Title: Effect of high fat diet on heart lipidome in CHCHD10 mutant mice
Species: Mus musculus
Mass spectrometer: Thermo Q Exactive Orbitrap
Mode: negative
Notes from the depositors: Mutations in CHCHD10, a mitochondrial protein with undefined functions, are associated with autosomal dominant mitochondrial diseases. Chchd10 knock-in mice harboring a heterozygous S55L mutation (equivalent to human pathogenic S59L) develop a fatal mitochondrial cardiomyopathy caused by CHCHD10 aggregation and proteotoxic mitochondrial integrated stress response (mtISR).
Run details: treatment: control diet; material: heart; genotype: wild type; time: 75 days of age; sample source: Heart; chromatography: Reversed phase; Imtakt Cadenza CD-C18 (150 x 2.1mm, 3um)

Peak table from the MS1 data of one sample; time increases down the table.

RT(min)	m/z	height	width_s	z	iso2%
2.01	389.132	3.3e5	8	-	-
2.01	452.083	2.8e5	6	-	-
2.01	535.155	2.5e5	6	-	-
2.01	398.143	2.3e5	7	-	-
2.01	225.062	2.2e5	10	-	-
2.01	329.086	1.8e5	8	-	-
2.01	569.907	1.6e5	7	-	-
2.01	434.996	1.6e5	7	-	-
2.01	280.011	1.6e5	3	-	-
2.01	362.121	1.6e5	7	-	-
2.01	354.027	1.4e5	7	-	-
2.01	323.060	1.3e5	5	-	-
2.01	347.070	1.3e5	7	-	-
2.01	236.478	1.2e5	6	-	-
2.01	831.047	1.0e5	5	-	-
2.01	307.074	1.0e5	6	-	-
2.01	403.006	6.3e4	8	-	-
2.03	265.019	4.6e5	6	-	-
2.03	266.090	2.7e5	8	-	-
2.03	372.105	2.1e5	6	-	-
2.03	308.099	2.0e5	7	-	-
2.03	267.093	9.7e4	6	-	-
2.03	314.097	9.6e4	9	-	-
2.03	245.030	7.7e4	11	-	-
2.05	316.035	3.6e5	6	-	-
2.05	298.024	3.1e5	8	-	-
2.05	276.041	2.2e5	6	-	-
2.05	248.040	1.8e5	5	-	-
2.05	390.116	1.2e5	9	-	-
2.05	209.067	1.0e5	6	-	-
2.05	298.002	6.4e4	5	-	-
2.07	281.052	5.8e5	5	1	-
2.07	356.122	5.7e5	7	1	-
2.07	219.015	2.0e5	19	-	-
2.07	254.016	9.9e4	6	-	-
2.07	238.076	7.4e4	5	-	-
2.07	320.062	5.0e4	6	-	-
2.09	263.041	5.4e5	11	1	-
2.09	236.021	3.8e5	8	-	-
2.09	364.107	1.5e5	6	-	-
2.09	357.106	1.5e5	12	-	-
2.09	247.063	1.5e5	7	-	-
2.09	258.050	1.3e5	7	-	-
2.09	332.097	1.3e5	6	-	-
2.09	462.174	8.0e4	7	-	-
2.09	785.155	7.3e4	15	-	-
2.09	367.106	7.2e4	12	-	-
2.09	361.089	6.3e4	5	-	-
2.09	387.011	6.1e4	8	-	-
2.09	237.062	4.8e4	7	-	-
2.11	251.995	5.4e5	8	1	8
2.11	276.077	3.5e5	7	1	42
2.11	395.061	2.1e5	7	-	-
2.11	343.118	9.2e4	7	-	-
2.11	273.050	8.4e4	6	-	-
2.11	257.076	7.8e4	7	-	-
2.11	274.034	6.9e4	7	-	-
2.11	258.060	5.9e4	7	-	-
2.11	230.035	5.9e4	5	-	-
2.13	359.125	2.6e5	9	1	-
2.13	231.032	1.8e5	7	-	-
2.13	201.038	1.6e5	8	-	-
2.13	431.141	1.2e5	11	-	-
2.13	341.080	8.0e4	7	-	-
2.13	560.277	7.3e4	8	-	-
2.13	391.117	6.2e4	9	-	-
2.13	221.013	5.7e4	8	-	-
2.13	365.091	5.6e4	5	-	-
2.13	231.088	4.8e4	68	-	-
2.15	313.099	2.0e5	16	-	-
2.15	331.084	1.0e5	6	-	-
2.17	277.123	3.4e5	8	1	-
2.17	323.099	3.0e5	10	1	-
2.17	355.111	2.2e5	8	-	-
2.17	279.072	6.9e4	9	-	-
2.17	315.097	5.8e4	10	-	-
2.17	402.138	5.2e4	8	-	-
2.17	433.127	5.0e4	8	-	-
2.19	269.044	4.0e5	8	1	31
2.19	233.067	9.7e4	12	-	-
2.19	261.135	8.5e4	8	-	-
2.19	409.166	8.3e4	7	-	-
2.19	444.149	6.9e4	8	-	-
2.19	319.134	5.3e4	7	-	-
2.19	348.061	5.0e4	14	-	-
2.23	298.943	7.3e4	7	-	-
2.31	659.396	6.2e4	8	1	-
2.35	483.153	5.8e4	16	1	-
2.37	329.115	1.8e5	10	1	-
2.41	369.229	2.4e5	11	1	-
2.41	464.183	6.1e4	11	1	-
2.43	341.116	1.3e5	11	1	-
2.45	228.161	1.1e5	11	1	-
2.47	376.970	5.5e4	11	-	-
2.53	248.081	7.3e4	17	2	-
2.57	497.169	2.6e5	19	1	-
2.59	313.120	2.0e5	12	-	-
2.63	447.135	1.4e5	11	1	-
2.69	329.234	2.2e5	10	1	-
2.80	476.184	7.9e4	16	1	-
